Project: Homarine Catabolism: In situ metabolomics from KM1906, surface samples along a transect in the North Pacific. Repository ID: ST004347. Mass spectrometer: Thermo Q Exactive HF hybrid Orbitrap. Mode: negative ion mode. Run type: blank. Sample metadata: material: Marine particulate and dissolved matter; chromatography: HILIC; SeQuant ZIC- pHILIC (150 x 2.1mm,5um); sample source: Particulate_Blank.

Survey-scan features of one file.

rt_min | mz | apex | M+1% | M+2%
11.14 | 136.862 | 6.4e4 | - | -
11.16 | 152.947 | 4.3e5 | 19 | -
11.16 | 166.927 | 3.8e5 | 16 | 44
11.16 | 257.939 | 3.6e5 | - | -
11.16 | 176.825 | 2.9e5 | - | -
11.16 | 208.940 | 2.2e5 | - | -
11.16 | 132.867 | 2.1e5 | - | -
11.16 | 151.950 | 1.8e5 | - | -
11.16 | 169.833 | 1.6e5 | - | -
11.16 | 197.807 | 1.5e5 | - | -
11.16 | 210.938 | 1.4e5 | - | -
11.16 | 224.918 | 1.3e5 | - | -
11.16 | 134.864 | 1.3e5 | - | -
11.16 | 84.008 | 1.3e5 | - | -
11.16 | 167.836 | 1.2e5 | - | -
11.16 | 259.936 | 1.0e5 | - | -
11.16 | 227.070 | 1.0e5 | - | -
11.16 | 209.942 | 7.5e4 | - | -
11.17 | 157.997 | 8.1e4 | - | -
11.19 | 270.066 | 1.4e5 | - | -
11.19 | 226.915 | 7.5e4 | - | -
11.19 | 203.093 | 5.3e4 | - | -
11.20 | 156.000 | 2.8e5 | - | -
11.20 | 250.963 | 6.0e4 | - | -
11.22 | 192.972 | 3.2e5 | - | -
11.22 | 191.975 | 2.7e5 | - | -
11.22 | 174.940 | 2.6e5 | - | -
11.22 | 95.975 | 1.8e5 | - | -
11.22 | 190.918 | 1.2e5 | - | -
11.22 | 102.988 | 7.7e4 | - | -
11.22 | 288.958 | 5.2e4 | - | -
11.23 | 206.952 | 4.1e5 | 25 | -
11.23 | 145.061 | 1.5e5 | - | -
11.23 | 212.240 | 1.4e5 | - | -
11.23 | 193.973 | 9.4e4 | - | -
11.23 | 316.902 | 7.4e4 | - | -
11.23 | 300.924 | 6.9e4 | - | -
11.27 | 222.930 | 9.7e4 | - | -
11.27 | 264.943 | 7.5e4 | - | -
11.27 | 263.912 | 7.3e4 | - | -
11.27 | 142.962 | 5.8e4 | - | -
11.28 | 129.018 | 1.3e5 | - | -
11.28 | 170.045 | 7.2e4 | - | -
11.28 | 164.939 | 6.5e4 | - | -
11.28 | 194.970 | 5.0e4 | - | -
11.28 | 135.035 | 4.6e4 | - | -
11.30 | 94.963 | 1.3e5 | - | -
11.30 | 82.953 | 7.8e4 | - | -
11.30 | 136.978 | 7.0e4 | - | -
11.30 | 349.381 | 5.3e4 | - | -
11.30 | 325.185 | 4.6e4 | - | -
11.30 | 134.984 | 4.5e4 | - | -
11.31 | 195.050 | 1.6e5 | - | -
11.31 | 227.067 | 7.4e4 | - | -
11.31 | 185.010 | 4.9e4 | - | -
11.33 | 61.017 | 3.0e5 | - | -
11.33 | 211.912 | 2.5e5 | - | -
11.36 | 161.045 | 1.3e5 | - | -
11.36 | 157.000 | 7.2e4 | - | -
11.36 | 174.974 | 6.0e4 | - | -
11.36 | 74.961 | 4.9e4 | - | -
11.39 | 96.976 | 3.8e5 | - | -
11.39 | 115.003 | 3.3e5 | - | -
11.39 | 133.051 | 2.1e5 | - | -
11.39 | 175.061 | 1.9e5 | - | -
11.39 | 110.035 | 1.5e5 | - | -
11.39 | 177.077 | 1.4e5 | - | -
11.39 | 189.077 | 1.4e5 | - | -
11.39 | 125.035 | 1.1e5 | - | -
11.39 | 187.062 | 1.1e5 | - | -
11.39 | 173.045 | 9.1e4 | - | -
11.39 | 135.055 | 5.0e4 | - | -
11.39 | 174.066 | 4.8e4 | - | -
11.39 | 191.056 | 4.7e4 | - | -
11.40 | 91.029 | 4.4e5 | - | -
11.40 | 92.024 | 2.8e5 | - | -
11.40 | 163.062 | 2.5e5 | - | -
11.40 | 61.001 | 2.4e5 | - | -
11.40 | 159.067 | 2.3e5 | - | -
11.40 | 150.066 | 2.2e5 | - | -
11.40 | 124.051 | 1.3e5 | - | -
11.40 | 173.083 | 1.2e5 | - | -
11.40 | 108.019 | 1.2e5 | - | -
11.40 | 149.046 | 1.1e5 | - | -
11.40 | 134.071 | 6.2e4 | - | -
11.40 | 150.030 | 5.9e4 | - | -
11.40 | 165.077 | 5.9e4 | - | -
11.40 | 187.097 | 4.8e4 | - | -
11.42 | 104.034 | 1.5e5 | - | -
11.43 | 172.007 | 6.1e4 | - | -
11.43 | 283.630 | 5.4e4 | - | -
11.43 | 123.019 | 4.9e4 | - | -
11.45 | 131.035 | 3.7e5 | - | -
11.45 | 148.051 | 3.4e5 | - | -
11.45 | 120.056 | 3.2e5 | - | -
11.45 | 134.035 | 3.0e5 | - | -
11.45 | 105.045 | 3.0e5 | - | -
11.45 | 130.040 | 2.9e5 | - | -
11.45 | 171.067 | 2.8e5 | - | -
11.45 | 157.051 | 2.7e5 | - | -
11.45 | 121.051 | 2.7e5 | - | -
11.45 | 123.055 | 2.6e5 | - | -
11.45 | 118.040 | 2.5e5 | - | -
11.45 | 122.035 | 2.4e5 | - | -
11.45 | 82.029 | 2.4e5 | - | -
11.45 | 186.078 | 2.0e5 | - | -
11.45 | 107.024 | 1.9e5 | - | -
11.45 | 138.066 | 1.8e5 | - | -
11.45 | 147.067 | 1.8e5 | - | -
11.45 | 162.066 | 1.7e5 | - | -
11.45 | 198.078 | 1.7e5 | - | -
11.45 | 98.024 | 1.6e5 | - | -
11.45 | 172.062 | 1.3e5 | - | -
11.45 | 146.071 | 1.2e5 | - | -
11.45 | 144.056 | 1.2e5 | - | -
11.45 | 93.008 | 1.2e5 | - | -
11.45 | 114.019 | 1.1e5 | - | -
11.45 | 190.073 | 1.1e5 | - | -
11.45 | 160.051 | 1.1e5 | - | -
11.45 | 202.073 | 1.1e5 | - | -
11.45 | 111.055 | 1.0e5 | - | -
11.45 | 227.066 | 9.9e4 | - | -
11.45 | 146.035 | 9.8e4 | - | -
11.45 | 121.040 | 9.6e4 | - | -
11.45 | 67.029 | 8.7e4 | - | -
11.45 | 97.040 | 8.6e4 | - | -
11.45 | 119.024 | 8.1e4 | - | -
11.45 | 133.040 | 8.1e4 | - | -
11.45 | 116.024 | 7.9e4 | - | -
11.45 | 144.014 | 7.9e4 | - | -
11.45 | 161.082 | 7.8e4 | - | -
11.45 | 471.943 | 6.7e4 | - | -
11.45 | 94.029 | 6.3e4 | - | -
11.45 | 183.067 | 5.5e4 | - | -
11.47 | 272.924 | 7.2e4 | - | -
11.48 | 249.977 | 2.6e5 | - | -
11.48 | 92.049 | 2.5e5 | - | -
11.48 | 256.236 | 1.2e5 | - | -
11.48 | 212.018 | 1.2e5 | - | -
11.48 | 209.934 | 1.2e5 | - | -
11.48 | 180.957 | 6.5e4 | - | -
11.48 | 212.937 | 6.4e4 | - | -
11.48 | 143.070 | 5.8e4 | - | -
11.48 | 103.039 | 4.6e4 | - | -
11.48 | 473.283 | 4.6e4 | - | -
11.50 | 68.013 | 3.3e5 | - | -
11.50 | 65.013 | 3.1e5 | - | -
11.50 | 136.051 | 2.9e5 | - | -
11.50 | 66.008 | 2.2e5 | - | -
11.50 | 82.040 | 2.1e5 | - | -
11.50 | 65.997 | 1.9e5 | - | -
11.50 | 95.024 | 1.8e5 | - | -
11.50 | 90.009 | 1.1e5 | - | -
11.50 | 137.035 | 1.1e5 | - | -
11.50 | 111.019 | 1.0e5 | - | -
11.50 | 225.089 | 8.2e4 | - | -
11.50 | 135.035 | 6.3e4 | - | -
11.50 | 214.933 | 5.4e4 | - | -
11.50 | 200.093 | 4.6e4 | - | -
11.50 | 124.058 | 4.5e4 | - | -
11.51 | 212.235 | 2.2e5 | - | -
11.51 | 325.184 | 6.5e4 | - | -
11.53 | 61.017 | 4.4e5 | - | -
11.53 | 214.081 | 3.7e5 | - | -
11.53 | 116.927 | 1.5e5 | - | -
11.53 | 96.984 | 1.3e5 | - | -
11.53 | 288.909 | 1.3e5 | - | -
11.53 | 72.992 | 6.6e4 | - | -
11.53 | 109.941 | 5.5e4 | - | -
11.53 | 95.028 | 5.1e4 | - | -
11.54 | 211.911 | 2.8e5 | - | -
11.54 | 77.968 | 1.9e5 | - | -
11.54 | 284.268 | 1.2e5 | - | -
11.54 | 129.055 | 9.5e4 | - | -
11.56 | 61.017 | 2.6e5 | - | -
11.56 | 71.013 | 1.2e5 | - | -
11.56 | 135.970 | 6.9e4 | - | -
11.56 | 94.931 | 6.6e4 | - | -
11.59 | 166.054 | 2.7e5 | - | -
11.59 | 211.931 | 6.4e4 | - | -
11.60 | 283.630 | 5.8e4 | - | -
11.62 | 232.924 | 2.3e5 | - | -
11.62 | 101.060 | 2.0e5 | - | -
11.62 | 352.045 | 1.1e5 | - | -
11.62 | 214.048 | 8.9e4 | - | -
11.62 | 235.953 | 8.2e4 | - | -
11.62 | 188.954 | 7.2e4 | - | -
11.62 | 222.929 | 6.7e4 | - | -
11.62 | 375.131 | 6.4e4 | - | -
11.62 | 233.924 | 4.5e4 | - | -
11.63 | 286.912 | 2.6e5 | - | -
11.63 | 391.123 | 1.4e5 | - | -
11.63 | 125.899 | 5.8e4 | - | -
11.63 | 146.024 | 5.7e4 | - | -
11.63 | 158.016 | 5.4e4 | - | -
11.65 | 352.146 | 4.4e5 | - | -
11.65 | 377.086 | 2.1e5 | - | -
11.65 | 148.112 | 8.6e4 | - | -
11.65 | 346.871 | 8.1e4 | - | -
11.65 | 158.126 | 5.3e4 | - | -
11.66 | 375.119 | 2.7e5 | - | -
11.66 | 115.039 | 1.4e5 | - | -
11.66 | 355.154 | 1.4e5 | - | -
11.66 | 325.185 | 6.8e4 | - | -
11.68 | 363.078 | 8.2e4 | - | -
11.68 | 379.083 | 7.0e4 | - | -
11.68 | 206.163 | 5.6e4 | - | -
11.68 | 252.884 | 5.4e4 | - | -
11.68 | 94.029 | 4.7e4 | - | -
11.69 | 391.021 | 8.1e4 | - | -
11.71 | 388.123 | 8.8e4 | - | -
11.72 | 119.024 | 5.2e4 | - | -
11.74 | 237.124 | 1.1e5 | - | -
11.74 | 249.970 | 1.1e5 | - | -
11.74 | 74.024 | 9.8e4 | - | -
11.74 | 151.039 | 5.1e4 | - | -
11.75 | 152.970 | 2.0e5 | - | -
11.75 | 146.071 | 7.0e4 | - | -
11.75 | 174.974 | 5.5e4 | - | -
11.75 | 187.062 | 5.5e4 | - | -
11.75 | 348.870 | 4.7e4 | - | -
11.77 | 145.051 | 4.3e5 | - | -
11.77 | 136.051 | 2.6e5 | - | -
11.77 | 68.013 | 2.5e5 | - | -
11.77 | 61.001 | 2.4e5 | - | -
11.77 | 120.056 | 2.3e5 | - | -
11.77 | 148.051 | 2.2e5 | - | -
11.77 | 66.009 | 2.1e5 | - | -
11.77 | 122.035 | 1.9e5 | - | -
11.77 | 123.055 | 1.6e5 | - | -
11.77 | 61.115 | 1.6e5 | - | -
11.77 | 111.055 | 1.0e5 | - | -
11.77 | 90.009 | 9.9e4 | - | -
11.77 | 138.066 | 9.3e4 | - | -
11.77 | 137.035 | 6.9e4 | - | -
11.77 | 190.073 | 6.8e4 | - | -
11.77 | 72.992 | 6.3e4 | - | -
11.77 | 116.024 | 5.7e4 | - | -
11.77 | 123.019 | 5.5e4 | - | -
11.77 | 212.937 | 5.4e4 | - | -
11.80 | 100.984 | 2.0e5 | - | -
11.80 | 174.954 | 1.5e5 | - | -
11.82 | 78.966 | 1.6e5 | - | -
11.82 | 116.949 | 9.2e4 | - | -
11.83 | 142.962 | 6.8e4 | - | -
11.85 | 192.951 | 1.1e5 | - | -
11.85 | 165.040 | 5.0e4 | - | -
11.88 | 329.030 | 7.5e4 | - | -
11.88 | 187.097 | 7.0e4 | - | -
11.88 | 135.035 | 6.7e4 | - | -
11.89 | 144.056 | 6.5e4 | - | -
11.89 | 198.078 | 6.5e4 | - | -
11.89 | 124.050 | 5.7e4 | - | -
11.91 | 61.017 | 3.6e5 | - | -
11.91 | 95.028 | 5.3e4 | - | -
11.91 | 146.024 | 4.8e4 | - | -
11.92 | 211.911 | 2.5e5 | - | -
11.92 | 61.017 | 1.9e5 | - | -
11.92 | 212.937 | 6.2e4 | - | -
11.94 | 87.008 | 1.0e5 | - | -
11.94 | 186.078 | 8.5e4 | - | -
11.95 | 174.088 | 7.4e4 | - | -
11.95 | 143.070 | 6.6e4 | - | -
11.95 | 141.965 | 5.4e4 | - | -
11.97 | 173.957 | 1.9e5 | - | -
11.97 | 75.008 | 1.4e5 | - | -
11.97 | 123.901 | 1.2e5 | - | -
11.97 | 131.082 | 7.1e4 | - | -
11.97 | 114.018 | 6.2e4 | - | -
11.97 | 103.039 | 5.7e4 | - | -
11.98 | 91.021 | 3.0e5 | - | -
11.98 | 143.107 | 2.8e5 | - | -
11.98 | 186.025 | 1.6e5 | - | -
11.98 | 150.937 | 1.5e5 | - | -
11.98 | 128.034 | 1.4e5 | - | -
11.98 | 155.946 | 9.2e4 | - | -
11.98 | 93.019 | 7.5e4 | - | -
11.98 | 158.016 | 7.5e4 | - | -
11.98 | 112.998 | 7.3e4 | - | -
11.98 | 337.906 | 6.2e4 | - | -
11.98 | 63.961 | 5.0e4 | - | -
12.00 | 210.059 | 3.0e5 | - | -
12.00 | 102.055 | 1.6e5 | - | -
12.01 | 61.036 | 5.2e4 | - | -
12.03 | 187.097 | 7.2e4 | - | -
12.06 | 212.133 | 1.2e5 | - | -
12.06 | 198.078 | 1.0e5 | - | -
12.06 | 346.872 | 7.4e4 | - | -
12.06 | 471.943 | 6.5e4 | - | -
12.06 | 185.010 | 6.0e4 | - | -
12.07 | 131.035 | 2.3e5 | - | -
12.07 | 105.045 | 2.2e5 | - | -
12.07 | 172.062 | 9.8e4 | - | -
12.07 | 160.051 | 7.3e4 | - | -
12.07 | 68.024 | 6.4e4 | - | -
12.07 | 116.024 | 5.6e4 | - | -
12.07 | 124.032 | 5.5e4 | - | -
12.07 | 76.997 | 5.2e4 | - | -
12.09 | 214.080 | 4.4e5 | 9 | 10
12.09 | 173.082 | 1.0e5 | - | -
12.09 | 137.035 | 9.7e4 | - | -
12.09 | 133.040 | 7.1e4 | - | -
12.09 | 146.035 | 7.0e4 | - | -
12.09 | 109.941 | 6.0e4 | - | -
12.09 | 190.073 | 5.7e4 | - | -
12.09 | 151.039 | 5.4e4 | - | -
12.09 | 119.060 | 5.3e4 | - | -
12.10 | 121.051 | 2.5e5 | - | -
12.10 | 133.051 | 1.9e5 | - | -
12.10 | 212.017 | 1.2e5 | - | -
12.10 | 202.073 | 8.5e4 | - | -
12.10 | 146.071 | 8.0e4 | - | -
12.10 | 74.024 | 6.0e4 | - | -
12.12 | 145.051 | 4.6e5 | - | -
12.12 | 92.024 | 3.6e5 | - | -
12.12 | 134.035 | 3.2e5 | - | -
12.12 | 82.029 | 3.2e5 | - | -
12.12 | 68.013 | 3.1e5 | - | -
12.12 | 136.051 | 2.8e5 | - | -
12.12 | 120.056 | 2.8e5 | - | -
12.12 | 148.051 | 2.7e5 | - | -
12.12 | 130.040 | 2.6e5 | - | -
12.12 | 82.040 | 2.5e5 | - | -
12.12 | 163.062 | 2.4e5 | - | -
12.12 | 65.013 | 2.3e5 | - | -
12.12 | 122.035 | 2.3e5 | - | -
12.12 | 157.051 | 2.2e5 | - | -
12.12 | 123.055 | 2.2e5 | - | -
12.12 | 171.067 | 2.2e5 | - | -
12.12 | 66.009 | 2.2e5 | - | -
12.12 | 118.040 | 2.1e5 | - | -
12.12 | 175.062 | 1.9e5 | - | -
12.12 | 81.045 | 1.9e5 | - | -
12.12 | 107.024 | 1.8e5 | - | -
12.12 | 150.066 | 1.7e5 | - | -
12.12 | 162.066 | 1.7e5 | - | -
12.12 | 110.035 | 1.6e5 | - | -
12.12 | 108.019 | 1.4e5 | - | -
12.12 | 124.051 | 1.4e5 | - | -
12.12 | 186.078 | 1.3e5 | - | -
12.12 | 125.034 | 1.3e5 | - | -
12.12 | 95.024 | 1.2e5 | - | -
12.12 | 177.077 | 1.2e5 | - | -
12.12 | 147.067 | 1.1e5 | - | -
12.12 | 149.046 | 1.1e5 | - | -
12.12 | 187.062 | 1.1e5 | - | -
12.12 | 93.008 | 1.1e5 | - | -
12.12 | 138.066 | 1.0e5 | - | -
12.12 | 144.056 | 1.0e5 | - | -
12.12 | 111.019 | 9.7e4 | - | -
12.12 | 111.055 | 9.6e4 | - | -
12.12 | 114.019 | 9.1e4 | - | -
12.12 | 96.056 | 8.0e4 | - | -
12.12 | 134.071 | 7.2e4 | - | -
12.12 | 119.024 | 6.8e4 | - | -
12.12 | 69.008 | 6.0e4 | - | -
12.12 | 97.040 | 5.7e4 | - | -
12.13 | 212.240 | 9.4e4 | - | -
12.13 | 191.056 | 8.5e4 | - | -
12.13 | 272.924 | 8.2e4 | - | -
12.15 | 141.000 | 2.2e5 | - | -
12.15 | 283.630 | 5.3e4 | - | -
12.16 | 93.033 | 2.7e5 | - | -
12.16 | 102.988 | 7.7e4 | - | -
12.16 | 172.006 | 5.7e4 | - | -
12.18 | 174.828 | 6.6e4 | - | -
12.18 | 93.960 | 5.4e4 | - | -
12.19 | 152.947 | 5.4e4 | - | -
12.21 | 123.985 | 4.7e4 | - | -
12.22 | 61.001 | 2.6e5 | - | -
12.22 | 212.132 | 1.2e5 | - | -
12.22 | 132.029 | 1.1e5 | - | -
12.24 | 85.028 | 1.1e5 | - | -
12.24 | 188.954 | 8.7e4 | - | -
12.24 | 164.939 | 5.2e4 | - | -
12.25 | 137.940 | 2.1e5 | - | -
12.25 | 222.929 | 8.9e4 | - | -
12.25 | 311.169 | 8.2e4 | - | -
12.25 | 168.948 | 5.9e4 | - | -
12.28 | 157.997 | 7.2e4 | - | -
12.28 | 206.163 | 6.5e4 | - | -
12.30 | 92.024 | 3.8e5 | - | -
12.30 | 148.051 | 3.7e5 | - | -
12.30 | 136.051 | 3.2e5 | - | -
12.30 | 163.062 | 3.1e5 | - | -
12.30 | 82.029 | 3.0e5 | - | -
12.30 | 157.051 | 3.0e5 | - | -
12.30 | 68.013 | 2.8e5 | - | -
12.30 | 118.040 | 2.5e5 | - | -
12.30 | 186.078 | 2.5e5 | - | -
12.30 | 159.067 | 2.4e5 | - | -
12.30 | 65.997 | 2.0e5 | - | -
12.30 | 86.024 | 1.7e5 | - | -
12.30 | 66.008 | 1.6e5 | - | -
12.30 | 149.046 | 1.3e5 | - | -
12.30 | 125.035 | 1.2e5 | - | -
12.30 | 111.055 | 1.1e5 | - | -
12.30 | 177.077 | 1.1e5 | - | -
12.30 | 114.019 | 1.0e5 | - | -
12.30 | 190.073 | 8.6e4 | - | -
